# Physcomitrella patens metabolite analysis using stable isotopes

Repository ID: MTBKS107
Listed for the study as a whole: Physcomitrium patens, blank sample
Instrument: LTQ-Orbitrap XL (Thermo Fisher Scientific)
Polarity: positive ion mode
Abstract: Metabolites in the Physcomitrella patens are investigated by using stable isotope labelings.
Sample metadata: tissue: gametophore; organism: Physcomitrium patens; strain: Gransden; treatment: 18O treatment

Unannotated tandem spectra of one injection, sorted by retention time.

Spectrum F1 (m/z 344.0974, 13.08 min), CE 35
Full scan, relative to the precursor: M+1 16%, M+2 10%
182.094 [17],
185.189 [66],
197.092 [8],
227.225 [14],
229.129 [10],
230.113 [10],
241.187 [24],
255.251 [16],
258.133 [98],
267.148 [9],
269.197 [14],
279.934 [15],
283.134 [19],
284.313 [53],
285.298 [21],
298.198 [29],
299.264 [10],
300.081 [60],
303.057 [15],
325.922 [100],
326.967 [33],
335.118 [25]

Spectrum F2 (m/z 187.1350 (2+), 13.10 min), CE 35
107.078 [10],
126.174 [3],
141.107 [3],
155.316 [100],
156.232 [5],
170.118 [4],
178.398 [36],
179.275 [6],
210.177 [8],
232.207 [4],
302.278 [7],
316.179 [4]

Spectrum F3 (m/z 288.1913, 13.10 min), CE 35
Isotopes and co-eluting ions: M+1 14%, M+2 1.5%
114.099 [100]

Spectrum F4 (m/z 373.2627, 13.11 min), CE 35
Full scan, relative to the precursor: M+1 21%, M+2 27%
180.144 [7],
226.240 [3],
244.169 [100],
250.206 [18],
251.316 [5],
286.177 [17],
309.273 [5],
314.136 [70]

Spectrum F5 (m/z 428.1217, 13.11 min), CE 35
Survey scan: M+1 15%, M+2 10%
163.106 [41],
180.108 [100],
222.074 [4],
270.104 [4],
342.201 [6],
374.062 [18],
375.186 [5],
392.045 [13],
410.055 [32]

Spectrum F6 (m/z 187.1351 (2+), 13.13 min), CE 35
107.042 [10],
126.170 [4],
141.289 [5],
155.304 [100],
156.288 [4],
170.045 [3],
178.383 [40],
179.259 [5],
210.283 [8],
232.221 [5],
302.207 [7],
316.229 [4],
317.230 [3]

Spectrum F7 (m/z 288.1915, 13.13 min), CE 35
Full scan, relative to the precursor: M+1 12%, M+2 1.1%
114.041 [100]

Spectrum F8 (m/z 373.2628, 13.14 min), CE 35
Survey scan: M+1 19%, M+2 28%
180.132 [7],
244.130 [100],
250.210 [19],
251.199 [5],
286.220 [18],
309.155 [5],
314.124 [76]

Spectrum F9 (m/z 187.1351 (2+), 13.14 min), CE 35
141.213 [6],
155.227 [100],
178.240 [45]

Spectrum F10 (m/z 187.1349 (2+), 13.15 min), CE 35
58.012 [3],
107.030 [12],
126.066 [5],
141.314 [6],
155.338 [100],
156.180 [4],
170.071 [5],
178.434 [41],
179.271 [6],
210.203 [8],
232.264 [5],
302.200 [8],
316.302 [5],
317.253 [3]

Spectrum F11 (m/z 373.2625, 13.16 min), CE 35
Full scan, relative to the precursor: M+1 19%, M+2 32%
180.190 [6],
244.119 [100],
250.232 [21],
251.204 [5],
286.214 [21],
309.218 [5],
314.141 [75]

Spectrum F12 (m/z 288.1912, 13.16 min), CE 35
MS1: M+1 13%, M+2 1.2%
114.100 [100]

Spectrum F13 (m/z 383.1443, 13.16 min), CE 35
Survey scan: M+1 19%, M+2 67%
203.138 [100],
221.046 [9],
365.173 [4]

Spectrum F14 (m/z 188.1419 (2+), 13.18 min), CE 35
107.038 [6],
141.202 [6],
155.265 [100],
170.043 [4],
178.289 [41],
210.165 [5],
302.201 [4]

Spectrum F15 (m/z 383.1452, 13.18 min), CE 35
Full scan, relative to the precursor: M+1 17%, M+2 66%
157.099 [4],
203.119 [100],
221.054 [13],
365.176 [5]

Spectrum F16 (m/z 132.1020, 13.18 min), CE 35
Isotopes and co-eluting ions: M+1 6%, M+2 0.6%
86.067 [100]

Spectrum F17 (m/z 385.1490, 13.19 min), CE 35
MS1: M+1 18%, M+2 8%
157.062 [4],
203.115 [100],
204.124 [7],
205.163 [4],
223.003 [11],
365.150 [3],
367.187 [3]

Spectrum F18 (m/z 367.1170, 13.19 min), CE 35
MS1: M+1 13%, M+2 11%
159.111 [3],
175.999 [5],
202.082 [13],
220.098 [32],
231.140 [8],
238.072 [100],
249.002 [19],
305.103 [21],
313.099 [5],
331.023 [14],
349.044 [15]

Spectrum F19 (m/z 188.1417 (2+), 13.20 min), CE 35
58.011 [5],
59.025 [5],
107.004 [17],
126.096 [6],
141.217 [9],
155.094 [100],
155.769 [24],
170.086 [17],
178.147 [46],
178.934 [9],
210.132 [10],
232.247 [8],
302.211 [12],
316.270 [6],
317.332 [4]

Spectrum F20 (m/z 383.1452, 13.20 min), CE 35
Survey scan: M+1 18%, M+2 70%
203.144 [100],
221.043 [10],
365.183 [5]

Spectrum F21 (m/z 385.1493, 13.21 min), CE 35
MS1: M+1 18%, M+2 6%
157.061 [4],
203.084 [100],
204.168 [7],
205.097 [3],
223.080 [10],
365.131 [4],
367.146 [3]

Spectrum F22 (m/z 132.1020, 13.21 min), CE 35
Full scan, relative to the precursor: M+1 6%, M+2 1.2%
86.044 [100]

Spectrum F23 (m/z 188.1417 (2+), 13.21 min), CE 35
57.985 [23],
59.041 [30],
60.044 [13],
107.035 [95],
108.124 [7],
126.130 [37],
141.302 [6],
155.273 [100],
170.086 [67],
178.299 [43],
179.453 [21],
210.142 [79],
211.238 [11],
217.193 [20],
218.080 [6],
232.239 [50],
302.223 [68],
303.237 [12],
304.249 [12],
316.227 [31],
317.218 [26],
318.303 [9]

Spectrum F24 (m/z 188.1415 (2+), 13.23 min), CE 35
58.035 [9],
59.025 [11],
60.095 [4],
107.034 [32],
126.129 [14],
141.293 [7],
155.256 [100],
170.106 [37],
171.186 [4],
178.272 [47],
179.490 [7],
210.181 [27],
211.273 [4],
217.231 [6],
232.179 [16],
302.174 [24],
303.265 [6],
304.309 [4],
316.273 [11],
317.200 [9],
318.265 [4]

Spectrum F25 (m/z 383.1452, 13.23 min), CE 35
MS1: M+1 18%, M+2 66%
157.086 [3],
203.126 [100],
221.009 [10],
365.136 [4]

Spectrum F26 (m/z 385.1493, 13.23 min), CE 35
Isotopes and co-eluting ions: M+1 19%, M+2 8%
157.113 [4],
203.140 [100],
204.144 [6],
205.194 [3],
223.113 [10],
365.165 [3]

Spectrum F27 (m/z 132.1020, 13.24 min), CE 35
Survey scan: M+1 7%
86.103 [100]

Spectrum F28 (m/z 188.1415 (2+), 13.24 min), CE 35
57.999 [22],
59.019 [27],
60.045 [16],
107.026 [100],
108.101 [10],
126.147 [39],
155.197 [47],
158.616 [6],
170.081 [85],
178.330 [21],
179.584 [15],
210.224 [87],
211.272 [8],
217.198 [19],
218.179 [7],
232.163 [50],
302.155 [67],
303.301 [15],
304.277 [13],
316.243 [33],
317.195 [31],
318.297 [13]

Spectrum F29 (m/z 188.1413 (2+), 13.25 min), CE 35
58.021 [17],
59.051 [16],
60.054 [8],
107.024 [61],
108.090 [5],
126.116 [22],
141.260 [7],
155.232 [100],
170.050 [80],
171.032 [7],
178.226 [42],
179.817 [9],
210.158 [43],
211.243 [6],
217.109 [12],
232.206 [33],
302.273 [47],
303.317 [11],
304.255 [7],
316.261 [23],
317.282 [19],
318.269 [8]

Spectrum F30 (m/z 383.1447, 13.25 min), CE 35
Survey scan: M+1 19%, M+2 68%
203.085 [100],
221.080 [11],
365.143 [5]

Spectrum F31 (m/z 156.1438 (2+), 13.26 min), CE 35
58.009 [34],
59.032 [56],
60.046 [17],
126.655 [4],
168.146 [8],
197.205 [3],
210.132 [60],
211.160 [3],
238.227 [100],
239.306 [9],
252.305 [36],
253.130 [17],
254.310 [7]

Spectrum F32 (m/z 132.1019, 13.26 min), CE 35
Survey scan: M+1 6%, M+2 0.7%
86.092 [100]

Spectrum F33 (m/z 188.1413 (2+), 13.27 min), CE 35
58.081 [26],
59.031 [30],
60.087 [17],
107.056 [100],
108.041 [8],
126.138 [35],
155.199 [30],
158.640 [8],
170.079 [91],
178.169 [9],
179.465 [16],
210.155 [79],
211.247 [12],
217.154 [19],
218.261 [6],
232.146 [46],
302.233 [76],
303.233 [11],
304.321 [13],
316.236 [38],
317.176 [43],
318.199 [13]

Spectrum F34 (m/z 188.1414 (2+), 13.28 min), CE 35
58.036 [22],
58.986 [18],
60.001 [9],
107.012 [72],
126.105 [26],
141.150 [7],
155.274 [79],
158.601 [7],
170.078 [100],
171.071 [8],
178.295 [32],
179.758 [14],
210.186 [53],
217.188 [13],
232.187 [31],
233.180 [6],
302.206 [52],
303.201 [11],
304.331 [11],
316.193 [20],
317.184 [17],
318.303 [6]

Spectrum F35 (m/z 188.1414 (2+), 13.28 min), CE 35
58.071 [25],
59.008 [27],
60.061 [12],
107.040 [94],
108.086 [8],
126.080 [39],
155.239 [28],
170.062 [100],
178.246 [12],
179.760 [19],
210.190 [81],
211.255 [8],
217.149 [17],
218.153 [7],
232.158 [55],
233.221 [8],
302.217 [72],
303.209 [16],
304.332 [13],
316.162 [36],
317.221 [34],
318.224 [12]

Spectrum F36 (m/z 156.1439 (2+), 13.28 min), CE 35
58.037 [38],
59.027 [63],
60.139 [18],
126.518 [4],
168.246 [10],
196.297 [3],
197.243 [4],
210.193 [69],
211.259 [4],
238.255 [100],
239.294 [7],
252.217 [40],
253.251 [24],
254.342 [7]

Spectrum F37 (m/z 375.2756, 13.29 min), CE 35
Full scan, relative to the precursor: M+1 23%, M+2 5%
260.220 [38],
288.233 [15],
316.209 [100]

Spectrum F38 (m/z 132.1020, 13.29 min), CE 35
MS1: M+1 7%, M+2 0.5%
86.081 [100]

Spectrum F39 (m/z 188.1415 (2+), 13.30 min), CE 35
57.984 [17],
59.020 [21],
60.170 [10],
107.015 [71],
108.111 [6],
126.098 [23],
155.212 [57],
158.730 [10],
170.096 [100],
171.222 [8],
178.222 [21],
179.587 [13],
210.217 [53],
211.194 [7],
217.270 [14],
232.186 [30],
302.222 [59],
303.242 [12],
304.186 [11],
316.247 [26],
317.150 [18],
318.236 [9]

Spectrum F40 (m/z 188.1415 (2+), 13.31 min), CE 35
58.048 [25],
59.095 [31],
60.091 [15],
107.041 [100],
108.098 [8],
126.068 [42],
155.150 [20],
158.621 [9],
170.097 [99],
178.264 [8],
179.743 [22],
210.174 [93],
211.248 [10],
217.152 [20],
218.267 [7],
232.135 [44],
302.202 [77],
303.326 [14],
304.285 [15],
316.347 [42],
317.258 [26],
318.303 [12]

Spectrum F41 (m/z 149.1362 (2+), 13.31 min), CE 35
58.051 [13],
59.014 [39],
60.041 [17],
119.620 [6],
133.105 [3],
140.165 [9],
168.138 [4],
210.186 [100],
211.198 [8],
224.226 [5],
238.226 [31],
239.206 [9],
240.233 [3]

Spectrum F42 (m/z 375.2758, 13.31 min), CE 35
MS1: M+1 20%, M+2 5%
260.223 [41],
288.214 [14],
316.215 [100]

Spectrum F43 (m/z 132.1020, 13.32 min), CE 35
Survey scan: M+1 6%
86.073 [100]

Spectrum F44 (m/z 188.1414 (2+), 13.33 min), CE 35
58.012 [24],
59.009 [27],
60.130 [13],
86.124 [9],
107.025 [78],
126.130 [31],
155.269 [44],
158.697 [10],
170.116 [100],
171.095 [11],
178.382 [23],
179.712 [19],
210.204 [64],
211.233 [7],
217.120 [17],
232.185 [37],
302.218 [64],
303.316 [14],
304.345 [16],
316.271 [26],
317.173 [25],
318.120 [8]

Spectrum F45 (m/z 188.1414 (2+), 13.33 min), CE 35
58.004 [29],
59.104 [25],
60.049 [17],
107.061 [100],
108.068 [8],
126.074 [34],
155.128 [10],
158.749 [14],
170.193 [85],
179.748 [21],
210.116 [76],
211.266 [11],
217.223 [22],
218.267 [10],
232.177 [46],
234.161 [6],
302.214 [76],
303.260 [13],
304.265 [11],
316.281 [34],
317.176 [32],
318.212 [12]

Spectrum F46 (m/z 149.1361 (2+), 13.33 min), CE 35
58.103 [16],
59.017 [41],
60.041 [17],
119.631 [6],
131.006 [4],
133.109 [7],
140.077 [11],
210.175 [100],
211.248 [11],
224.318 [6],
238.240 [26],
239.200 [13],
240.266 [4]

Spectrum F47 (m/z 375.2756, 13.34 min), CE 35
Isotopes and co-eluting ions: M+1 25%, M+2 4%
288.250 [13],
316.163 [100]

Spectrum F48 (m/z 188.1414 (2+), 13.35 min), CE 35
58.059 [29],
59.052 [31],
60.076 [13],
86.062 [21],
107.028 [100],
126.131 [40],
155.201 [49],
158.663 [16],
170.083 [94],
171.109 [9],
178.230 [25],
179.588 [15],
210.183 [75],
211.287 [10],
217.164 [16],
232.162 [52],
233.255 [8],
302.218 [72],
303.230 [15],
304.334 [16],
316.223 [33],
317.255 [29]

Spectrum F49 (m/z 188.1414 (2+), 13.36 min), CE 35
58.071 [25],
59.010 [29],
60.059 [13],
107.043 [100],
108.115 [7],
126.117 [40],
155.335 [11],
158.779 [16],
170.095 [72],
179.756 [22],
210.183 [74],
211.219 [7],
217.162 [20],
218.164 [8],
232.290 [45],
233.342 [6],
302.206 [66],
303.240 [13],
304.388 [10],
316.200 [35],
317.274 [30],
318.271 [9]

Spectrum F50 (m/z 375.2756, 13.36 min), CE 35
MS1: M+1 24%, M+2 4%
260.209 [42],
288.273 [14],
316.188 [100]

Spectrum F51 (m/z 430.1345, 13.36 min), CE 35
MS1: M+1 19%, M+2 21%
136.113 [10],
147.030 [5],
165.081 [26],
166.103 [4],
182.071 [100],
224.195 [11],
272.077 [6],
344.160 [9],
350.232 [6],
368.140 [6],
384.224 [15],
394.052 [21],
412.155 [44]

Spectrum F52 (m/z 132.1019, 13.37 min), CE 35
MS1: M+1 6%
86.076 [100]

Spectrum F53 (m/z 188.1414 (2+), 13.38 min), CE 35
58.111 [34],
59.006 [28],
60.004 [18],
86.172 [34],
107.032 [100],
126.129 [39],
155.245 [50],
158.710 [13],
170.109 [75],
178.239 [20],
179.762 [25],
210.256 [69],
211.195 [12],
217.203 [18],
232.149 [47],
233.260 [8],
302.244 [74],
303.290 [12],
304.311 [20],
316.273 [32],
317.263 [28],
318.270 [12]

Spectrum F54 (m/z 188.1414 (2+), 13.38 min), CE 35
58.001 [28],
59.019 [31],
60.065 [15],
107.048 [100],
108.129 [8],
126.086 [36],
155.152 [7],
158.678 [13],
170.123 [55],
179.709 [30],
210.119 [81],
211.309 [10],
217.180 [21],
232.161 [45],
233.118 [8],
234.332 [7],
302.270 [72],
303.285 [16],
304.240 [15],
316.210 [37],
317.197 [33],
318.182 [11]

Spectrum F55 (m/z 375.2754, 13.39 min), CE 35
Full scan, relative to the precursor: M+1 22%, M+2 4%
260.275 [41],
288.325 [12],
316.159 [100]

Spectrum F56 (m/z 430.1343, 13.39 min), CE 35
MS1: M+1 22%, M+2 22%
136.065 [9],
147.054 [5],
165.035 [26],
166.092 [4],
182.198 [100],
224.126 [13],
272.014 [3],
344.124 [7],
350.284 [7],
368.117 [9],
384.191 [15],
394.090 [21],
412.149 [42]

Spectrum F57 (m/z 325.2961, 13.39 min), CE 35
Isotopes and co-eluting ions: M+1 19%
196.207 [82],
238.277 [8],
266.236 [100]

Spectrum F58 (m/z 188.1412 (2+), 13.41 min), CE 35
58.034 [25],
59.038 [24],
60.007 [14],
86.164 [29],
106.993 [100],
108.081 [8],
126.138 [39],
155.252 [33],
158.748 [16],
169.996 [54],
178.341 [17],
179.739 [29],
210.177 [73],
211.252 [9],
217.191 [19],
232.176 [43],
302.248 [65],
303.312 [9],
304.381 [10],
316.252 [35],
317.277 [16],
318.346 [11]

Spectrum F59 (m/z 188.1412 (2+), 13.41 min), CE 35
57.997 [26],
59.007 [27],
60.104 [13],
107.108 [100],
108.150 [8],
126.068 [40],
155.228 [8],
158.693 [23],
170.109 [49],
179.738 [35],
210.189 [80],
211.188 [10],
217.146 [17],
232.212 [52],
234.271 [7],
259.983 [7],
302.177 [65],
303.276 [12],
304.352 [13],
316.227 [43],
317.232 [29],
318.219 [12]

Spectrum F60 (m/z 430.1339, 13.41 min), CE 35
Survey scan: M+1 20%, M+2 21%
136.082 [10],
147.086 [6],
165.045 [24],
166.014 [4],
182.060 [100],
224.112 [10],
272.164 [5],
344.077 [8],
350.169 [6],
368.315 [7],
384.163 [14],
386.278 [3],
394.152 [22],
412.144 [42]

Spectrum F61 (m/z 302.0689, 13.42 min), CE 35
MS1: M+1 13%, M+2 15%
121.991 [100],
136.109 [10],
181.104 [17],
190.222 [4],
204.148 [34],
217.198 [7],
284.076 [3]

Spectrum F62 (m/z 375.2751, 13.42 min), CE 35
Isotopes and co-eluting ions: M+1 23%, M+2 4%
260.191 [39],
288.246 [14],
316.236 [100]

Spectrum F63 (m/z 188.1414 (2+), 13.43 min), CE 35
58.023 [30],
58.979 [31],
60.032 [18],
86.117 [18],
107.064 [100],
108.104 [7],
126.143 [43],
155.233 [42],
158.740 [20],
170.168 [57],
178.299 [19],
179.668 [39],
210.170 [86],
211.325 [6],
217.177 [22],
232.202 [47],
302.241 [87],
303.247 [15],
304.236 [18],
316.308 [51],
317.248 [28],
318.302 [18]
